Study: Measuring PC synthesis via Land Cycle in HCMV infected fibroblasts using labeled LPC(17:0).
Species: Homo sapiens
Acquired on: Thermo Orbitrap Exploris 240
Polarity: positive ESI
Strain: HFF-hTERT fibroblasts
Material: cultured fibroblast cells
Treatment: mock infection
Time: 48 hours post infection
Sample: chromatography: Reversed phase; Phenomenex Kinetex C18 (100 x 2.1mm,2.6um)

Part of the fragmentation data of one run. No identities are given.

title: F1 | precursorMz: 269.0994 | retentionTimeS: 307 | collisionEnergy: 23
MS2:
(269.099) 100
(269.227) 2
(269.247) 1
(269.267) 1
$$$$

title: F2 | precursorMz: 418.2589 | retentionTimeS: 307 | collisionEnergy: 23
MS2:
(143.955) 100
(171.212) 91
(185.126) 99
(236.229) 84
(300.175) 96
(348.421) 92
(365.257) 79
(370.361) 89
(416.001) 85
$$$$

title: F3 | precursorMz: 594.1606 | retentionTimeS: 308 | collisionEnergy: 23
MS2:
(184.073) 98
(318.765) 12
(322.075) 13
(438.536) 13
(442.884) 12
(453.359) 19
(472.273) 12
(526.287) 100
(577.134) 70
$$$$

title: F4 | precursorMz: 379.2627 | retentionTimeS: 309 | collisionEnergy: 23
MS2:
(202.066) 1
(218.261) 1
(250.981) 1
(337.760) 1
(379.262) 100
$$$$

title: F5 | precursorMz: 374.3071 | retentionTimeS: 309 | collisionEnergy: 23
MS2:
(62.009) 83
(65.924) 83
(155.812) 91
(174.925) 100
(317.685) 96
$$$$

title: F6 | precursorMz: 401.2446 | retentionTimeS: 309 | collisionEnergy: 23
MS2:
(57.070) 1
(145.048) 1
(239.237) 1
(401.245) 100
$$$$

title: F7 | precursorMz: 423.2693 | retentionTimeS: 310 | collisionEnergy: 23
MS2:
(147.019) 1
(401.787) 1
(423.270) 100
$$$$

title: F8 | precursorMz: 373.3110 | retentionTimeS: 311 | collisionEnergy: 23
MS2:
(58.950) 71
(81.941) 74
(114.968) 81
(125.114) 81
(125.978) 71
(181.211) 87
(225.000) 79
(357.066) 86
(364.409) 100
(373.314) 77
$$$$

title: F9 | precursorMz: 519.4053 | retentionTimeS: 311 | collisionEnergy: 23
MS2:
(139.974) 32
(176.848) 29
(277.316) 35
(299.061) 100
(415.036) 37
(447.140) 82
$$$$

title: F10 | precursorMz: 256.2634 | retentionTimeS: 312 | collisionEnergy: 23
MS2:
(256.263) 100
$$$$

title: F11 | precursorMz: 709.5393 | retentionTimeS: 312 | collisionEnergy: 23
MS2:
(76.035) 32
(115.994) 37
(143.888) 32
(184.074) 100
(202.089) 48
(254.773) 32
(470.756) 32
(691.536) 36
$$$$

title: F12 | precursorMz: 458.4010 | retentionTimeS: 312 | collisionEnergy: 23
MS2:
(62.891) 69
(81.877) 69
(87.982) 100
(101.992) 74
(105.903) 70
(276.873) 99
$$$$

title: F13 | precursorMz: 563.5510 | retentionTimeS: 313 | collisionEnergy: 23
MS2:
(67.376) 100
(81.577) 79
(92.657) 77
(94.524) 94
(99.837) 77
(103.647) 94
(115.221) 86
(120.174) 90
(166.697) 87
(178.377) 93
(247.533) 91
$$$$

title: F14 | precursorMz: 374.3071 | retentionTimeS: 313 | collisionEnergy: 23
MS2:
(71.000) 36
(74.930) 31
(92.000) 33
(137.018) 72
(170.196) 28
(213.164) 37
(238.791) 33
(301.211) 100
(327.927) 31
(363.247) 39
(366.006) 35
(366.039) 33
$$$$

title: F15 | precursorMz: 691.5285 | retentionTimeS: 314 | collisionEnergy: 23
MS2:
(113.871) 2
(174.823) 1
(184.073) 26
(185.076) 2
(223.884) 1
(246.936) 1
(314.182) 1
(691.530) 100
$$$$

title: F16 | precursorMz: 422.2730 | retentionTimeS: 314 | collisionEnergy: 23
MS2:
(68.997) 3
(99.991) 3
(100.907) 3
(106.044) 3
(175.955) 3
(406.973) 3
(422.274) 100
$$$$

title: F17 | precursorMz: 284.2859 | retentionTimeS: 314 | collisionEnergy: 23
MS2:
(249.248) 96
(267.259) 100
$$$$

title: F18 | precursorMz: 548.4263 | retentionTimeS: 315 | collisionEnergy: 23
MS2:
(89.003) 82
(147.994) 61
(233.119) 72
(273.885) 78
(463.210) 100
$$$$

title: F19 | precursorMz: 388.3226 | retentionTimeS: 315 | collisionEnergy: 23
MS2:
(56.995) 84
(61.072) 80
(66.024) 100
(262.314) 91
$$$$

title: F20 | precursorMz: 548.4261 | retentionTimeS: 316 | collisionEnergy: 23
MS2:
(160.916) 99
(324.278) 92
(475.167) 100
$$$$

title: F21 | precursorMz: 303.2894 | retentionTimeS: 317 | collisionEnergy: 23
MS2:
(86.889) 90
(158.145) 94
(179.026) 100
$$$$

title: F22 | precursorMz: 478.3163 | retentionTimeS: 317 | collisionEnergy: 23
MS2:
(95.999) 100
(102.023) 75
(174.945) 75
(176.065) 87
(262.250) 80
(267.287) 97
(450.359) 80
$$$$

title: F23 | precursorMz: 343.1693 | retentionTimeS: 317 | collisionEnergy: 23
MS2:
(95.077) 100
(141.943) 85
$$$$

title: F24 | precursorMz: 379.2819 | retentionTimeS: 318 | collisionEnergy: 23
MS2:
(108.100) 2
(262.151) 2
(379.286) 100
$$$$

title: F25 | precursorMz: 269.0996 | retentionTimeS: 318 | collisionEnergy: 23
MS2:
(53.078) 1
(71.924) 1
(114.988) 1
(170.947) 1
(189.068) 1
(191.103) 1
(269.099) 100
$$$$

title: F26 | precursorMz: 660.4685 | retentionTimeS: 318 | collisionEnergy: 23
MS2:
(115.075) 4
(184.073) 100
(514.285) 2
(521.420) 13
(644.428) 3
$$$$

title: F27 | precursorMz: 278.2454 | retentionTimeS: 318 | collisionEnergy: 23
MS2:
(81.976) 7
(105.937) 6
(278.245) 100
$$$$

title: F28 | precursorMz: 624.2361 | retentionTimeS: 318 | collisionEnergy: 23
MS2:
(104.107) 21
(184.073) 100
(221.085) 29
(274.066) 18
(295.103) 29
(488.368) 18
$$$$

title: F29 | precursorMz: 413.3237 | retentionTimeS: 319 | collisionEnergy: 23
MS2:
(301.142) 2
(413.323) 100
$$$$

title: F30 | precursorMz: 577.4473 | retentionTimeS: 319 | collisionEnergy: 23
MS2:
(173.154) 100
(184.074) 54
(193.049) 40
(202.089) 61
(266.057) 32
(282.720) 31
(337.929) 37
(355.070) 70
(368.960) 33
(482.460) 34
$$$$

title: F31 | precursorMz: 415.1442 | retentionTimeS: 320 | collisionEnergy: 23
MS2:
(101.922) 1
(119.086) 3
(165.020) 2
(173.871) 2
(296.369) 2
(313.205) 3
(344.977) 2
(397.309) 2
(415.144) 100
$$$$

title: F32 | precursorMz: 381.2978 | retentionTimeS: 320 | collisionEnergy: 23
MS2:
(53.038) 3
(63.981) 3
(78.101) 3
(85.076) 3
(202.066) 5
(231.082) 3
(348.899) 3
(381.298) 100
$$$$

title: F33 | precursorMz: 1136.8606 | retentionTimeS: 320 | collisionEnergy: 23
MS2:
(149.852) 12
(154.883) 10
(173.153) 100
(175.133) 16
(329.088) 12
(381.859) 12
(539.274) 12
(671.906) 12
(679.902) 11
(1023.699) 12
(1123.699) 14
(1131.390) 13
$$$$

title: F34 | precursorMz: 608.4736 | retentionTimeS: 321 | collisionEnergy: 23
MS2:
(89.060) 10
(133.086) 8
(184.074) 49
(309.279) 100
$$$$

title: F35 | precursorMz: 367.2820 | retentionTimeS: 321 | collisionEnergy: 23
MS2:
(64.899) 2
(85.076) 2
(86.060) 2
(104.106) 2
(118.853) 2
(143.933) 2
(367.282) 100
$$$$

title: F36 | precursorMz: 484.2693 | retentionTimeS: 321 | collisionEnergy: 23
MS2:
(52.063) 17
(430.516) 17
(484.276) 100
$$$$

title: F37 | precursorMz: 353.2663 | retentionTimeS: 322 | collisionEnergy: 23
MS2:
(91.062) 1
(353.266) 100
$$$$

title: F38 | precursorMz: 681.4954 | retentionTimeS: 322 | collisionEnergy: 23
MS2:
(150.197) 24
(155.144) 21
(177.112) 90
(184.073) 100
(185.077) 22
(186.077) 32
(199.125) 25
(221.139) 87
(243.152) 46
(317.148) 22
(341.341) 31
(397.243) 32
(422.350) 22
(555.222) 21
$$$$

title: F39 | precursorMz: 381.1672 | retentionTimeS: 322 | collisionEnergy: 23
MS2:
(64.008) 2
(91.093) 2
(174.117) 2
(284.691) 2
(340.989) 2
(355.246) 2
(381.167) 100
$$$$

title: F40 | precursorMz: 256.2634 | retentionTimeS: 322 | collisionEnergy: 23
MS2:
(256.263) 100
$$$$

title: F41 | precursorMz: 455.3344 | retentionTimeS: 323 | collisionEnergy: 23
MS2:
(107.092) 2
(108.033) 2
(120.159) 2
(143.873) 2
(285.845) 1
(293.149) 2
(320.910) 2
(333.221) 2
(369.178) 2
(455.334) 100
$$$$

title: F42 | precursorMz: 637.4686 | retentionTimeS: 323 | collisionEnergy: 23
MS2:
(133.086) 100
(144.027) 8
(155.100) 10
(175.097) 8
(177.112) 66
(184.073) 41
(185.077) 10
(199.126) 19
(221.139) 33
(243.151) 12
(265.166) 14
(309.191) 12
(353.218) 12
(496.408) 37
$$$$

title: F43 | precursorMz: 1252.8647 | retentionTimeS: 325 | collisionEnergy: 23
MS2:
(202.089) 100
(357.066) 57
(364.274) 56
(650.723) 65
(752.064) 57
(752.446) 55
(850.349) 58
(885.559) 61
$$$$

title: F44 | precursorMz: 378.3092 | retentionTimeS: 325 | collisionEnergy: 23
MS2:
(59.912) 2
(91.987) 2
(106.086) 2
(108.018) 1
(134.845) 2
(144.080) 2
(179.061) 1
(202.066) 2
(279.926) 1
(378.309) 100
$$$$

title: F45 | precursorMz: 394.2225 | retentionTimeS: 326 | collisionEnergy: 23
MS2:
(100.940) 95
(107.140) 95
(287.879) 100
(348.661) 96
$$$$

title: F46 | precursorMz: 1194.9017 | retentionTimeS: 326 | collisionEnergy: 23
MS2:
(137.049) 14
(145.047) 16
(173.153) 100
(202.089) 29
(445.833) 17
(474.984) 14
(966.856) 17
$$$$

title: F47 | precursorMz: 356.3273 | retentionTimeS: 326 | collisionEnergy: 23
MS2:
(73.047) 34
(195.930) 30
(284.294) 100
$$$$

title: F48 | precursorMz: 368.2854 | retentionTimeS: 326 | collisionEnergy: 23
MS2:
(82.939) 2
(85.076) 3
(103.087) 4
(139.957) 2
(202.066) 3
(368.285) 100
$$$$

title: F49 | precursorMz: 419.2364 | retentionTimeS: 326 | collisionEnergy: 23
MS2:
(50.022) 38
(54.055) 39
(76.901) 38
(164.823) 47
(202.066) 100
(338.730) 39
(363.173) 79
$$$$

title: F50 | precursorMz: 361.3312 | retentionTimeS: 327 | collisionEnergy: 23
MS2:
(76.489) 59
(102.822) 47
(139.110) 55
(202.066) 100
(232.059) 54
(247.556) 55
$$$$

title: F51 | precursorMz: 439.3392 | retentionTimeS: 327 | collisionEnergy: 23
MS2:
(93.092) 1
(100.876) 1
(176.886) 1
(244.756) 1
(319.057) 1
(439.340) 100
$$$$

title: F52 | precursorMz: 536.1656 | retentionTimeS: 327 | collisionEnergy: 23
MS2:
(107.110) 30
(110.091) 30
(200.228) 28
(281.050) 45
(299.061) 100
(330.069) 36
(395.113) 31
(415.036) 69
(503.109) 35
$$$$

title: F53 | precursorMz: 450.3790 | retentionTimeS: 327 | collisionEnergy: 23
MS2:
(61.022) 83
(87.893) 74
(106.127) 100
(139.183) 73
(190.827) 80
(280.754) 91
(287.699) 92
(337.720) 79
(369.421) 99
(395.179) 77
$$$$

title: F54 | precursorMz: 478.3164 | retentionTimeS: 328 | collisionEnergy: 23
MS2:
(57.081) 85
(95.994) 95
(100.103) 96
(108.097) 95
(187.045) 94
(394.158) 100
$$$$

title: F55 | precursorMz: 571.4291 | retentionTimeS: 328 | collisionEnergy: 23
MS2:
(133.086) 100
(177.112) 98
(199.125) 60
(221.139) 67
(243.152) 22
(265.164) 26
(341.341) 26
(345.785) 18
(371.227) 26
(393.276) 16
(503.311) 18
(510.740) 16
$$$$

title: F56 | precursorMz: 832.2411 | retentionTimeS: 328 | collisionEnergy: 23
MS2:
(179.930) 8
(184.073) 57
(221.085) 10
(239.096) 16
(281.051) 16
(299.062) 25
(355.070) 100
(359.030) 11
(415.037) 10
(429.087) 10
(494.490) 9
(504.243) 8
(551.982) 9
(559.084) 7
$$$$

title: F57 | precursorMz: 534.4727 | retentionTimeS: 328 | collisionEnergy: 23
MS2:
(330.280) 95
(473.087) 91
(489.108) 100
$$$$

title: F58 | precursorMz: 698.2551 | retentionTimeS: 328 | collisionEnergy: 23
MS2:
(86.995) 32
(107.922) 31
(110.024) 35
(149.044) 33
(151.890) 29
(184.073) 100
(200.079) 34
(221.084) 58
(238.956) 32
(239.096) 32
(310.780) 33
(369.123) 69
(383.976) 34
(624.174) 42
$$$$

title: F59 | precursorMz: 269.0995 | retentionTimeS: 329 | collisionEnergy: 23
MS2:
(52.914) 1
(106.991) 1
(269.099) 100
$$$$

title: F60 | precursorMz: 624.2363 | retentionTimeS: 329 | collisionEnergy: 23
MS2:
(80.990) 62
(184.074) 95
(188.060) 58
(230.787) 60
(239.096) 100
(295.104) 73
$$$$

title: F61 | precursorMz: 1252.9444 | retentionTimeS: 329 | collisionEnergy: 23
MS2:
(173.154) 100
(182.171) 26
(275.852) 31
(955.095) 26
(1124.159) 27
$$$$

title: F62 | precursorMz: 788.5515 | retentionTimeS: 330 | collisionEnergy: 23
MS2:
(97.065) 3
(115.075) 100
(183.174) 23
(184.073) 24
(202.066) 5
(229.143) 20
(297.243) 4
(315.253) 3
(343.213) 9
(457.280) 3
(495.844) 3
(603.536) 10
(786.133) 3
(788.543) 3
$$$$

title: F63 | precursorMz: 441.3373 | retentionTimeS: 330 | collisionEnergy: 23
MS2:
(57.975) 2
(62.995) 2
(81.070) 2
(95.857) 2
(101.040) 7
(111.960) 2
(132.145) 2
(157.067) 15
(164.907) 2
(210.088) 2
(247.087) 2
(249.743) 2
(385.313) 2
(441.338) 100
$$$$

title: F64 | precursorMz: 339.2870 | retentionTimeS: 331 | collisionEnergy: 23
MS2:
(339.287) 100
(339.344) 6
$$$$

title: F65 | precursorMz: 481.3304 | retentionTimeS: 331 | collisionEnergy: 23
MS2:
(64.948) 2
(92.950) 2
(106.040) 3
(133.086) 3
(171.220) 2
(199.133) 2
(226.175) 2
(247.719) 2
(288.072) 2
(370.698) 2
(378.692) 2
(481.331) 100
$$$$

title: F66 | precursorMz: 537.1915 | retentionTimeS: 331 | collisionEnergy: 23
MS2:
(268.091) 13
(269.099) 100
(519.180) 4
(537.191) 27
$$$$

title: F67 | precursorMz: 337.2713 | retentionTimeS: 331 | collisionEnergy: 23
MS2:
(88.978) 4
(97.095) 2
(337.271) 100
$$$$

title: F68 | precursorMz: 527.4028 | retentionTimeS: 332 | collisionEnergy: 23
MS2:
(133.086) 100
(172.105) 31
(177.112) 53
(202.089) 62
(221.138) 62
$$$$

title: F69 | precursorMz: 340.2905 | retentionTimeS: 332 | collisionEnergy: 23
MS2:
(89.902) 1
(125.880) 1
(149.054) 1
(237.268) 1
(258.170) 2
(283.264) 1
(340.290) 100
$$$$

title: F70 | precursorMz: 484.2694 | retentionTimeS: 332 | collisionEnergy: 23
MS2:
(100.926) 18
(327.198) 18
(339.158) 18
(370.822) 18
(467.359) 22
(484.277) 100
$$$$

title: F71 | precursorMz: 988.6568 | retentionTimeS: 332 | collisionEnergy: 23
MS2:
(115.075) 100
(115.900) 10
(183.174) 17
(200.029) 11
(202.089) 21
(229.144) 22
(284.290) 10
(386.048) 11
(460.238) 12
(474.339) 12
(856.883) 12
$$$$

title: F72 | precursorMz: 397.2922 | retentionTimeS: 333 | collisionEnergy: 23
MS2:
(57.070) 61
(73.944) 28
(81.070) 80
(127.112) 100
(134.118) 44
(155.143) 93
(291.319) 28
(336.151) 31
(338.954) 28
(369.822) 29
(380.352) 32
(397.296) 58
$$$$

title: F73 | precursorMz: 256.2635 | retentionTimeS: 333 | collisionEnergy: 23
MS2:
(256.263) 100
$$$$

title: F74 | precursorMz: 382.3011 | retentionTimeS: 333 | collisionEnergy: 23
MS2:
(69.986) 2
(192.135) 2
(317.257) 2
(364.283) 2
(375.436) 2
(382.301) 100
$$$$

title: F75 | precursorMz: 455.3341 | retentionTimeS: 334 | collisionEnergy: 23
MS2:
(51.411) 1
(53.754) 1
(137.787) 1
(139.768) 1
(155.232) 1
(161.412) 1
(376.771) 1
(449.958) 1
(455.334) 100
$$$$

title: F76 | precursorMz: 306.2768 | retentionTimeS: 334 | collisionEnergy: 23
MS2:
(306.277) 100
$$$$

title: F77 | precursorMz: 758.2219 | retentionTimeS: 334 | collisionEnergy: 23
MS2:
(184.073) 59
(202.089) 7
(221.085) 14
(225.043) 10
(239.095) 19
(281.051) 33
(295.104) 8
(299.062) 100
(341.019) 9
(355.070) 42
(359.029) 30
(415.037) 38
(429.089) 66
(503.107) 54
$$$$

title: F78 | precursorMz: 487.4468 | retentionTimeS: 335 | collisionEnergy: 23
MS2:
(65.901) 79
(88.978) 85
(93.866) 63
(202.089) 100
(334.378) 61
(433.747) 62
$$$$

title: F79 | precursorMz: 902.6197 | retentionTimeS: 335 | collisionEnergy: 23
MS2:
(94.898) 2
(115.075) 100
(183.174) 20
(184.074) 5
(202.089) 4
(211.133) 4
(229.143) 21
(297.242) 6
(315.253) 3
(343.211) 6
(350.042) 2
(360.819) 3
(457.281) 4
$$$$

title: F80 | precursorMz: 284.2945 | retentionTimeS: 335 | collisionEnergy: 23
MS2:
(284.295) 100
$$$$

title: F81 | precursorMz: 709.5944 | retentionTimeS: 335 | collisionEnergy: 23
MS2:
(115.076) 15
(167.874) 10
(175.946) 10
(184.073) 100
(185.077) 13
(202.089) 19
(224.944) 11
(283.946) 11
(357.330) 13
(369.667) 11
(641.404) 79
(642.407) 15
$$$$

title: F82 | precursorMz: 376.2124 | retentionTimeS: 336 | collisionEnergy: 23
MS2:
(68.039) 100
(181.904) 85
(251.908) 96
(256.719) 86
$$$$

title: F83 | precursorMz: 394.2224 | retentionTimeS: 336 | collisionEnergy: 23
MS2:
(66.080) 46
(88.962) 55
(125.893) 51
(131.090) 56
(168.978) 61
(202.089) 100
(209.117) 52
(246.021) 49
(260.866) 55
$$$$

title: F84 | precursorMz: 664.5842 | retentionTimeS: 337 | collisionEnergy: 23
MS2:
(96.957) 3
(117.091) 4
(133.939) 3
(173.154) 10
(175.132) 4
(184.073) 100
(197.926) 3
(202.089) 7
(248.187) 3
(403.437) 3
(477.738) 3
(510.346) 3
(608.393) 7
(656.532) 3
$$$$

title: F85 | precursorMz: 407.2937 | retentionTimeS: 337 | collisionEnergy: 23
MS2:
(407.294) 100
$$$$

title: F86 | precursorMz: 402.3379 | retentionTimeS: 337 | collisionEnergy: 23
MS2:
(51.012) 61
(195.075) 50
(267.268) 100
$$$$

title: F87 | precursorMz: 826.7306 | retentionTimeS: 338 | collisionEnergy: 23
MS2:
(102.128) 100
(103.131) 2
$$$$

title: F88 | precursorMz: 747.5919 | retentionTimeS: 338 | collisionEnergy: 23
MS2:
(184.073) 1
(407.294) 1
(747.591) 100
$$$$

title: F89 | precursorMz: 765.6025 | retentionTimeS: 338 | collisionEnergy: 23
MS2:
(84.041) 3
(115.076) 5
(131.146) 3
(135.918) 3
(184.073) 20
(381.298) 21
(407.295) 20
(493.301) 4
(571.417) 3
(636.945) 3
(648.018) 3
(747.591) 100
(747.671) 6
(748.598) 6
$$$$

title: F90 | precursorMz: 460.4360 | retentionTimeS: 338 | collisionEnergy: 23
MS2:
(220.205) 76
(367.680) 100
(374.330) 87
$$$$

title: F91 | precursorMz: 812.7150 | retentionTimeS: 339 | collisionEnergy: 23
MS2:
(88.112) 100
(102.128) 2
(184.073) 6
(207.998) 3
(339.290) 3
(428.277) 4
(429.275) 8
(627.535) 3
$$$$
